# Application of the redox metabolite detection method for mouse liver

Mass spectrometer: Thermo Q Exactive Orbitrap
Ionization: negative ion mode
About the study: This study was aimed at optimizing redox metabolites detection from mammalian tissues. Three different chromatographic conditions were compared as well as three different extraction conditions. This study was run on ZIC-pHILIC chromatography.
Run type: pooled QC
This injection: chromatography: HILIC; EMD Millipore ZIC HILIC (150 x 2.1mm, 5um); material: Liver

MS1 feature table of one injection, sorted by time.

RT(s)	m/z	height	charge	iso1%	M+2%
891	213.982	1.3e5	-	-	-
891	297.883	5.1e4	-	-	-
891	458.903	4.3e4	-	-	-
891	286.920	3.4e4	-	-	-
891	259.984	2.8e4	-	-	-
895	150.002	3.0e4	-	-	-
896	162.961	1.2e5	-	-	-
898	154.948	9.9e4	-	-	-
899	306.985	1.8e5	-	-	-
899	503.055	6.1e4	-	-	-
899	364.992	4.6e4	-	-	-
899	351.057	4.5e4	-	-	-
899	286.060	3.8e4	-	-	-
899	121.030	3.0e5	-	-	-
899	458.903	5.2e4	-	-	-
901	115.076	3.6e5	-	-	-
901	96.978	6.8e4	-	-	-
901	280.905	3.2e4	-	-	-
902	312.914	2.8e4	-	-	-
902	194.952	3.4e4	-	-	-
902	434.844	3.1e4	-	-	-
904	124.007	1.8e5	-	-	-
905	503.055	2.6e5	1	17	-
905	257.982	2.3e5	1	13	-
905	570.998	1.7e5	-	-	-
905	364.991	1.3e5	1	16	7
905	286.060	1.2e5	-	-	-
905	351.057	1.0e5	-	-	-
905	458.903	9.1e4	1	16	61
905	346.056	8.0e4	-	-	-
905	260.993	7.3e4	-	-	-
905	259.984	7.2e4	-	-	-
905	340.125	7.2e4	-	-	-
905	304.061	6.6e4	-	-	-
905	426.937	6.1e4	-	-	-
905	362.993	4.8e4	-	-	-
905	665.110	4.4e4	-	-	-
905	276.987	4.1e4	-	-	-
905	332.063	4.0e4	-	-	-
905	527.044	4.0e4	-	-	-
905	275.013	3.7e4	-	-	-
905	286.920	3.5e4	-	-	-
905	321.985	3.2e4	-	-	-
905	115.004	2.1e5	-	-	-
905	195.051	1.3e5	-	-	-
905	138.020	1.1e5	-	-	-
905	171.007	6.3e4	-	-	-
905	133.014	5.2e4	-	-	-
905	416.947	4.6e4	-	-	-
907	157.051	2.7e4	-	-	-
911	351.057	1.1e5	-	-	-
911	503.055	9.9e4	-	-	-
911	346.056	4.3e4	-	-	-
913	121.030	2.9e5	-	-	-
913	115.040	1.3e5	-	-	-
913	396.971	6.1e4	-	-	-
913	334.897	4.9e4	-	-	-
913	93.019	4.5e4	-	-	-
913	260.993	3.3e4	-	-	-
916	80.965	1.4e5	-	-	-
917	140.966	4.6e4	-	-	-
918	570.998	1.2e5	-	-	-
918	259.984	8.1e4	-	-	-
918	260.993	6.0e4	-	-	-
918	426.938	5.4e4	-	-	-
919	135.971	3.9e5	-	-	-
919	257.982	2.6e5	1	14	13
919	503.055	1.6e5	-	-	-
919	364.991	1.3e5	-	-	-
919	286.060	8.9e4	-	-	-
919	458.903	7.9e4	1	17	67
919	346.056	6.6e4	-	-	-
919	416.947	5.1e4	-	-	-
919	362.993	4.5e4	-	-	-
919	332.063	4.0e4	-	-	-
919	276.987	3.8e4	-	-	-
919	304.061	3.6e4	-	-	-
919	286.920	3.6e4	-	-	-
919	350.976	3.1e4	-	-	-
922	503.055	1.1e5	-	-	-
922	351.057	1.0e5	-	-	-
922	286.060	8.2e4	-	-	-
925	135.971	4.0e5	-	-	-
925	503.055	5.9e4	-	-	-
925	458.903	5.6e4	-	-	-
925	286.060	5.4e4	-	-	-
925	286.920	3.4e4	-	-	-
925	346.056	3.4e4	-	-	-
926	115.076	3.5e5	-	-	-
928	194.940	2.8e4	-	-	-
929	376.861	3.7e4	-	-	-
929	116.080	2.9e4	-	-	-
929	142.051	2.8e4	-	-	-
931	71.014	5.1e4	-	-	-
931	182.010	3.5e4	-	-	-
932	286.060	1.8e5	-	-	-
932	458.903	1.4e5	-	-	-
932	460.901	5.4e4	-	-	-
932	286.920	5.0e4	-	-	-
932	665.110	3.5e4	-	-	-
932	115.004	3.2e5	-	-	-
932	195.051	2.9e5	-	-	-
932	503.055	2.9e5	-	-	-
932	124.007	2.6e5	-	-	-
932	191.020	2.0e5	-	-	-
932	169.992	2.0e5	-	-	-
932	364.991	1.7e5	-	-	-
932	145.014	1.4e5	-	-	-
932	133.014	1.1e5	-	-	-
932	426.938	1.0e5	-	-	-
932	152.989	1.0e5	-	-	-
932	346.056	1.0e5	-	-	-
932	362.993	7.1e4	-	-	-
932	260.993	7.0e4	-	-	-
932	416.948	4.9e4	-	-	-
932	350.976	4.0e4	-	-	-
932	162.958	3.8e4	-	-	-
932	253.002	2.9e4	-	-	-
932	362.855	2.9e4	-	-	-
935	90.971	2.6e5	-	-	-
935	154.948	1.0e5	-	-	-
938	162.961	1.4e5	-	-	-
938	256.891	5.1e4	-	-	-
938	93.019	3.7e4	-	-	-
938	149.010	2.9e4	-	-	-
940	458.903	5.8e4	-	-	-
940	297.883	3.8e4	-	-	-
940	220.936	3.1e4	-	-	-
940	137.967	3.0e4	-	-	-
941	306.986	2.2e5	-	-	-
941	96.977	6.0e4	-	-	-
942	286.060	5.8e4	-	-	-
943	364.991	6.5e4	-	-	-
944	129.092	1.4e5	-	-	-
944	220.147	4.0e4	-	-	-
947	257.981	1.8e5	1	15	9
947	570.998	1.4e5	-	-	-
947	364.991	1.0e5	-	-	-
947	259.984	6.3e4	-	-	-
947	260.993	6.2e4	-	-	-
947	426.938	5.5e4	-	-	-
947	416.948	3.4e4	-	-	-
948	286.919	3.4e4	-	-	-
949	115.004	3.0e5	-	-	-
949	503.055	1.8e5	-	-	-
949	286.060	1.4e5	-	-	-
949	458.903	1.1e5	-	-	-
949	133.014	8.9e4	-	-	-
949	171.007	7.8e4	-	-	-
949	460.900	7.4e4	-	-	-
949	332.063	6.6e4	-	-	-
949	275.013	6.5e4	-	-	-
949	346.056	6.3e4	-	-	-
949	152.989	6.3e4	-	-	-
949	340.125	5.0e4	-	-	-
949	123.056	4.1e4	-	-	-
949	127.040	2.9e4	-	-	-
950	93.019	3.5e4	-	-	-
952	162.958	3.5e4	-	-	-
955	364.991	2.2e5	1	18	-
955	169.992	2.1e5	-	-	-
955	124.007	1.8e5	-	-	-
955	503.055	1.7e5	1	17	6
955	570.998	1.7e5	-	-	-
955	286.060	1.6e5	-	-	-
955	351.057	1.6e5	1	11	-
955	259.985	1.4e5	-	-	-
955	458.903	1.3e5	1	18	45
955	152.989	1.2e5	-	-	-
955	426.938	1.0e5	-	-	-
955	260.993	9.0e4	-	-	-
955	362.993	8.9e4	-	-	-
955	171.007	8.3e4	-	-	-
955	275.013	7.7e4	-	-	-
955	133.014	7.6e4	-	-	-
955	332.063	7.6e4	-	-	-
955	304.061	7.3e4	-	-	-
955	346.056	7.2e4	-	-	-
955	340.125	6.8e4	-	-	-
955	286.919	6.2e4	-	-	-
955	276.987	4.9e4	-	-	-
955	527.044	4.6e4	-	-	-
955	367.052	4.0e4	-	-	-
955	321.985	3.6e4	-	-	-
955	350.976	3.5e4	-	-	-
955	665.110	2.9e4	-	-	-
955	278.999	2.8e4	-	-	-
958	162.960	1.0e5	-	-	-
959	115.076	3.3e5	-	-	-
959	96.977	5.5e4	-	-	-
962	458.903	1.1e5	1	15	-
964	257.982	2.5e5	1	13	-
964	570.998	2.0e5	-	-	-
964	364.991	2.0e5	-	-	-
964	503.055	1.8e5	-	-	-
964	426.937	1.2e5	-	-	-
964	286.060	1.1e5	-	-	-
964	259.984	9.2e4	-	-	-
964	260.993	7.8e4	-	-	-
964	362.993	7.7e4	-	-	-
964	346.056	7.0e4	-	-	-
964	527.044	6.1e4	-	-	-
964	275.013	5.5e4	-	-	-
964	304.061	5.4e4	-	-	-
964	276.987	4.9e4	-	-	-
964	340.125	4.6e4	-	-	-
964	332.063	4.2e4	-	-	-
964	162.960	1.1e5	-	-	-
968	257.982	3.3e5	1	15	10
968	503.055	2.8e5	1	20	-
968	570.998	2.3e5	1	24	-
968	364.991	2.3e5	1	14	-
968	286.060	1.6e5	1	11	-
968	259.985	1.4e5	-	-	-
968	426.938	1.3e5	1	15	-
968	346.056	1.0e5	-	-	-
968	260.993	9.8e4	-	-	-
968	362.994	8.8e4	1	19	-
968	527.044	8.5e4	-	-	-
968	665.110	8.0e4	-	-	-
968	304.061	7.5e4	-	-	-
968	275.013	7.4e4	-	-	-
968	340.125	7.0e4	-	-	-
968	416.948	5.8e4	-	-	-
968	276.987	5.8e4	-	-	-
968	332.063	5.0e4	-	-	-
968	321.985	4.8e4	-	-	-
968	350.976	3.5e4	-	-	-
968	539.025	3.3e4	-	-	-
968	229.987	2.9e4	-	-	-
968	121.030	3.0e5	-	-	-
968	100.986	2.1e5	-	-	-
968	195.051	2.1e5	-	-	-
968	124.007	1.7e5	-	-	-
968	351.058	1.6e5	1	12	-
968	191.020	1.4e5	-	-	-
968	131.035	1.3e5	-	-	-
968	145.014	1.1e5	-	-	-
968	171.007	8.5e4	-	-	-
968	133.014	7.8e4	-	-	-
968	125.024	6.3e4	-	-	-
968	460.900	5.9e4	-	-	-
968	286.919	5.7e4	-	-	-
968	123.999	5.1e4	-	-	-
968	168.013	4.6e4	-	-	-
968	110.991	4.1e4	-	-	-
968	149.097	3.8e4	-	-	-
968	371.084	3.3e4	-	-	-
968	159.030	3.2e4	-	-	-
968	213.982	3.1e4	-	-	-
968	183.968	3.1e4	-	-	-
970	162.960	1.2e5	-	-	-
970	96.977	7.9e4	-	-	-
973	260.993	4.1e4	-	-	-
973	131.071	3.5e4	-	-	-
974	297.883	3.5e4	-	-	-
979	89.024	3.9e5	-	-	-
980	306.986	3.4e5	1	11	-
980	364.991	9.2e4	-	-	-
980	503.055	6.3e4	-	-	-
980	257.982	9.9e4	-	-	-
980	96.977	5.6e4	-	-	-
980	426.937	3.7e4	-	-	-
984	90.971	2.2e5	-	-	-
985	121.030	3.0e5	-	-	-
986	260.993	3.8e4	-	-	-
987	257.982	2.1e5	-	-	-
987	364.991	1.2e5	-	-	-
987	195.051	1.0e5	-	-	-
987	503.055	8.2e4	-	-	-
987	286.060	7.2e4	-	-	-
987	259.985	6.2e4	-	-	-
987	426.937	4.7e4	-	-	-
987	228.205	3.1e4	-	-	-
987	155.000	3.0e4	-	-	-
988	96.977	5.1e4	-	-	-
990	162.958	4.8e4	-	-	-
993	96.978	5.7e4	-	-	-
993	93.019	3.1e4	-	-	-
994	116.929	3.0e5	-	-	-
994	96.009	3.0e4	-	-	-
994	394.851	2.7e4	-	-	-
1000	116.929	3.3e5	-	-	-
1000	306.986	2.5e5	1	10	-
1000	257.982	9.8e4	1	11	-
1000	416.948	7.8e4	-	-	-
1001	364.991	4.2e4	-	-	-
1002	135.971	3.4e5	-	-	-
1002	176.028	8.4e4	-	-	-
1002	152.989	3.3e4	-	-	-
1003	115.077	3.2e5	-	-	-
1006	93.019	3.2e4	-	-	-
1007	503.055	3.2e4	-	-	-
1008	306.986	2.0e5	-	-	-
1008	129.019	1.0e5	-	-	-
1008	257.982	9.9e4	-	-	-
1008	145.014	6.8e4	-	-	-
1008	364.991	5.3e4	-	-	-
1008	198.990	4.9e4	-	-	-
1008	259.984	4.2e4	-	-	-
1009	116.929	3.3e5	-	-	-
1012	96.977	7.3e4	-	-	-
1014	90.971	2.5e5	-	-	-
1014	168.013	2.7e4	-	-	-
1015	116.929	3.7e5	-	-	-
1015	350.976	6.4e4	1	14	-
1015	257.982	4.8e4	-	-	-
1015	396.971	4.6e4	-	-	-
1015	124.007	4.3e4	-	-	-
1015	364.992	4.3e4	-	-	-
1015	254.016	3.2e4	-	-	-
1015	199.983	3.1e4	-	-	-
1015	303.975	3.0e4	-	-	-
1017	296.883	3.6e4	-	-	-
1018	257.981	5.3e4	-	-	-
1018	224.083	3.6e4	-	-	-
1020	94.993	2.5e5	-	-	-
1020	96.970	6.8e4	-	-	-
1020	93.019	2.8e4	-	-	-
1023	406.903	7.1e4	-	-	-
1023	114.020	2.8e4	-	-	-
1024	121.030	2.9e5	-	-	-
1024	272.883	1.0e5	-	-	-
1027	92.026	2.8e4	-	-	-
1029	89.024	3.8e5	1	5	-
1032	174.955	3.0e4	-	-	-
1033	135.971	3.1e5	-	-	-
1035	89.024	4.0e5	-	-	-
1035	162.958	3.0e4	-	-	-
1036	94.993	2.7e5	-	-	-
1036	90.971	2.4e5	-	-	-
1038	122.033	3.0e4	-	-	-
1038	153.092	2.9e4	-	-	-
1039	314.886	7.3e4	-	-	-
1039	135.971	3.2e5	-	-	-
1042	89.024	3.8e5	1	5	-
1045	96.977	5.3e4	-	-	-
1051	224.083	3.8e4	-	-	-
1053	396.960	5.1e4	-	-	-
1053	195.906	7.1e4	-	-	-
1054	121.030	2.7e5	-	-	-
1056	89.024	3.9e5	1	6	-
1056	313.931	3.5e4	-	-	-
1057	169.087	4.2e4	-	-	-
1060	116.929	3.9e5	-	-	-
1060	135.971	3.3e5	-	-	-
1060	192.911	3.1e4	-	-	-
1060	114.934	3.0e4	-	-	-
1062	158.909	3.1e4	-	-	-
1063	156.909	7.2e4	-	-	-
1063	93.019	3.3e4	-	-	-
1069	135.971	3.0e5	-	-	-
1069	138.020	1.0e5	-	-	-
1069	154.960	1.0e5	-	-	-
1071	117.929	5.4e4	-	-	-
1071	160.910	2.8e4	-	-	-
1071	127.040	2.8e4	-	-	-
1073	89.024	3.7e5	-	-	-
1074	328.925	1.4e5	-	-	-
1076	354.879	5.4e4	-	-	-
1079	121.029	2.7e5	-	-	-
1080	100.986	2.0e5	-	-	-
1082	306.986	8.5e4	-	-	-
1082	176.028	5.6e4	-	-	-
1082	124.007	2.9e4	-	-	-
1083	89.024	3.9e5	-	-	-
1083	94.993	3.1e5	-	-	-
1083	250.948	1.8e5	-	-	-
1083	257.981	4.5e4	-	-	-
1085	364.991	3.2e4	-	-	-
1086	332.897	3.4e4	-	-	-
1086	93.019	3.2e4	-	-	-
1089	118.009	3.0e4	-	-	-
1094	121.030	2.5e5	-	-	-
1097	100.986	1.8e5	-	-	-
1097	172.970	1.4e5	-	-	-
1097	276.901	2.7e4	-	-	-
1098	115.076	3.2e5	-	-	-
1098	257.982	3.0e4	-	-	-
1098	176.028	3.0e4	-	-	-
1100	135.971	3.3e5	-	-	-
1101	121.030	2.6e5	-	-	-
1101	96.978	6.3e4	-	-	-
1104	94.993	3.5e5	-	-	-
1107	395.969	9.9e4	-	-	-
1107	336.868	3.8e4	-	-	-
1107	416.947	3.5e4	-	-	-
1107	124.007	3.4e4	-	-	-
1109	176.942	3.3e4	-	-	-
1110	254.919	1.4e5	-	-	-
1115	396.961	6.5e4	-	-	-
1115	306.986	5.3e4	-	-	-
1116	96.978	5.7e4	-	-	-
1116	276.901	3.2e4	-	-	-
1118	89.024	3.8e5	-	-	-
1118	121.030	2.6e5	-	-	-
1118	93.019	3.5e4	-	-	-
1119	162.961	1.8e5	-	-	-
1119	168.961	4.0e4	-	-	-
1122	94.993	3.5e5	-	-	-
